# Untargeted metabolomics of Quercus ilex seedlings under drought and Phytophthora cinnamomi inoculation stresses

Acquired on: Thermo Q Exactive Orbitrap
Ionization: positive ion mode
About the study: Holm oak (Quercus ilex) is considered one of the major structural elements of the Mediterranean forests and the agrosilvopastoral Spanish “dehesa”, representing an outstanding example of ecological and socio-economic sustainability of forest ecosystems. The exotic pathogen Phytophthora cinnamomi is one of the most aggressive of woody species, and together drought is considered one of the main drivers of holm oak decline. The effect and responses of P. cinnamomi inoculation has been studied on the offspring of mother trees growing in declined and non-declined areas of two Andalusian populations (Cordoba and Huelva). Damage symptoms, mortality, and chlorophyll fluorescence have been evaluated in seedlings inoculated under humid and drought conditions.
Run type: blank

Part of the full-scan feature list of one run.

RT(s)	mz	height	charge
315	481.2613	7.2e5	1
315	459.2794	3.6e5	-
315	209.0809	2.0e5	-
315	119.9793	3.1e5	-
315	490.2854	2.4e5	-
317	149.0230	2.7e5	-
318	109.0646	2.0e5	-
319	210.0182	5.5e5	-
319	149.0228	2.7e5	-
319	116.9901	2.1e5	-
319	107.0281	2.3e5	-
322	149.0229	2.5e5	-
322	227.9744	2.1e5	-
323	102.9701	1.8e6	-
323	197.0779	3.7e5	-
323	109.0646	2.1e5	-
324	194.0073	8.0e5	-
324	149.0226	2.5e5	-
324	181.0285	8.3e5	-
324	130.9650	7.7e5	-
326	119.9866	1.3e6	-
326	181.0828	3.0e5	-
326	520.3322	5.8e5	1
326	525.2876	4.1e5	-
326	503.3056	2.4e5	-
326	127.0751	2.4e5	-
327	120.9944	2.2e5	-
329	109.0646	2.5e5	-
329	149.0230	2.4e5	-
334	185.0570	3.6e5	-
335	189.0882	4.0e5	-
336	163.0751	1.8e6	1
337	564.3582	3.3e5	-
337	569.3136	2.8e5	-
338	169.0496	2.4e5	-
339	102.9700	1.7e6	-
340	116.9900	2.4e5	-
342	191.1038	3.0e5	-
342	223.1299	3.0e5	-
343	102.9700	1.7e6	-
343	107.0853	2.4e5	-
344	102.9701	1.6e6	-
345	130.9649	7.3e5	-
345	329.1567	2.5e5	-
346	102.9700	1.6e6	-
347	130.9650	7.5e5	-
347	219.1377	5.8e5	-
347	277.1408	4.8e5	-
348	229.1405	2.0e5	-
350	102.9701	1.7e6	-
350	103.0752	1.3e6	-
352	102.9701	1.6e6	-
353	215.0699	6.1e5	1
353	237.0519	2.8e5	-
354	116.9899	2.3e5	-
355	197.0779	6.3e5	-
355	102.9701	1.6e6	-
355	130.9650	7.4e5	-
355	143.1065	2.3e5	-
355	149.0231	2.6e5	-
355	251.1850	2.2e5	-
356	175.0962	2.3e5	-
356	273.1669	5.1e5	-
356	143.0701	3.3e5	-
357	185.1145	1.9e6	1
357	163.1326	6.3e5	-
357	116.9901	2.9e5	-
357	149.0182	2.4e5	-
357	208.1905	2.4e5	-
358	125.0959	5.6e5	-
359	169.0497	2.3e5	-
359	102.9701	1.6e6	-
361	130.9650	7.6e5	-
361	205.0600	2.1e5	-
362	223.0935	3.0e5	-
362	183.0777	3.6e5	-
362	149.0229	2.4e5	-
363	201.0884	2.8e5	-
363	161.0958	7.0e5	-
364	130.9649	6.6e5	-
364	135.0230	4.0e5	-
365	130.9649	8.0e5	-
365	189.0370	3.3e5	-
366	137.0249	2.0e5	-
366	83.0853	1.4e6	-
366	269.1355	2.4e5	-
367	181.0707	2.5e5	-
367	223.1300	7.2e5	1
367	133.1010	1.9e5	-
368	231.0111	2.2e5	-
368	191.1038	3.6e5	-
368	151.1115	3.5e5	-
368	195.0868	3.3e5	-
368	149.0231	2.6e5	-
369	109.0645	2.1e5	-
369	149.0070	2.1e5	-
370	149.0192	2.2e5	-
371	237.1093	4.1e5	-
372	255.1198	2.3e5	-
374	102.9701	1.6e6	-
375	130.9649	7.1e5	-
377	130.9650	7.3e5	-
377	116.9815	3.0e5	-
377	149.0070	2.1e5	-
379	217.1432	7.4e5	-
379	203.1275	3.8e5	-
379	206.1385	2.4e5	-
379	174.1850	2.1e5	-
379	285.1669	2.0e5	-
380	149.9972	1.8e6	-
380	116.9817	3.0e5	-
380	229.1405	2.8e5	-
380	119.9821	3.3e5	-
380	163.0387	4.2e5	-
381	217.0468	2.9e5	-
381	149.0185	2.4e5	-
382	195.0987	7.9e5	-
382	187.1326	5.0e5	-
382	207.0860	3.5e5	-
382	149.0179	2.6e5	-
383	227.1249	1.0e6	1
383	109.1010	5.3e5	-
383	169.0859	2.6e5	-
383	172.1329	2.0e5	-
384	149.0231	2.5e5	-
384	118.9820	2.1e5	-
384	246.9888	2.8e5	-
384	213.1095	2.4e5	-
384	235.0937	2.1e5	-
385	311.1462	2.2e5	-
385	116.9815	3.9e5	-
385	149.0057	3.1e5	-
386	213.1456	3.0e5	-
386	89.1071	2.2e5	-
386	130.9650	7.1e5	-
386	155.1064	6.9e5	-
386	195.1016	4.9e5	-
387	249.1094	4.2e5	-
387	116.9813	3.0e5	-
387	272.1853	2.6e5	-
389	130.9649	7.0e5	-
389	234.2061	3.4e5	-
390	109.0646	3.3e5	-
391	130.9650	7.5e5	-
392	149.0070	2.2e5	-
392	139.0752	1.9e5	-
393	172.1329	9.7e5	-
393	263.2326	7.4e5	-
393	186.1486	6.9e5	-
393	256.1306	2.0e5	-
393	116.9815	3.3e5	-
393	241.2033	3.2e5	-
393	404.2426	2.2e5	-
396	193.1193	2.0e5	-
396	130.9650	7.4e5	-
397	157.0493	2.8e5	-
400	116.9901	2.9e5	-
401	418.7830	2.0e5	-
401	327.1774	4.2e5	-
402	169.0497	2.2e5	-
402	157.0494	3.4e5	-
402	149.0180	2.6e5	-
403	116.9819	3.0e5	-
403	299.1097	2.6e5	-
404	167.1066	3.4e5	-
404	211.0936	7.9e5	-
404	109.0646	3.7e5	-
404	355.1722	2.4e5	-
405	237.1093	5.2e5	-
405	116.9815	3.3e5	-
405	189.1118	2.9e5	-
405	111.0803	2.4e5	-
407	116.9900	3.7e5	-
407	331.2086	2.9e5	-
407	237.1714	2.5e5	-
408	157.0494	3.4e5	-
408	373.2053	6.1e5	-
408	258.1493	2.3e5	-
408	208.0940	2.7e5	-
409	183.0987	1.9e5	-
409	327.1410	4.1e5	-
410	116.9814	3.5e5	-
411	130.9649	7.6e5	-
412	149.0181	3.2e5	-
413	195.0986	3.2e5	-
413	117.0908	1.9e6	1
413	130.9649	7.2e5	-
413	689.3862	2.8e5	1
415	241.0289	1.1e6	1
416	219.0471	7.7e5	1
416	158.9975	4.1e5	-
417	149.0188	3.0e5	-
417	139.0543	1.7e6	-
417	149.0070	3.0e5	-
419	116.9900	3.0e5	-
420	157.0494	3.5e5	-
420	116.9814	3.6e5	-
420	181.1224	2.0e5	-
422	277.1407	3.5e5	-
422	149.0183	2.6e5	-
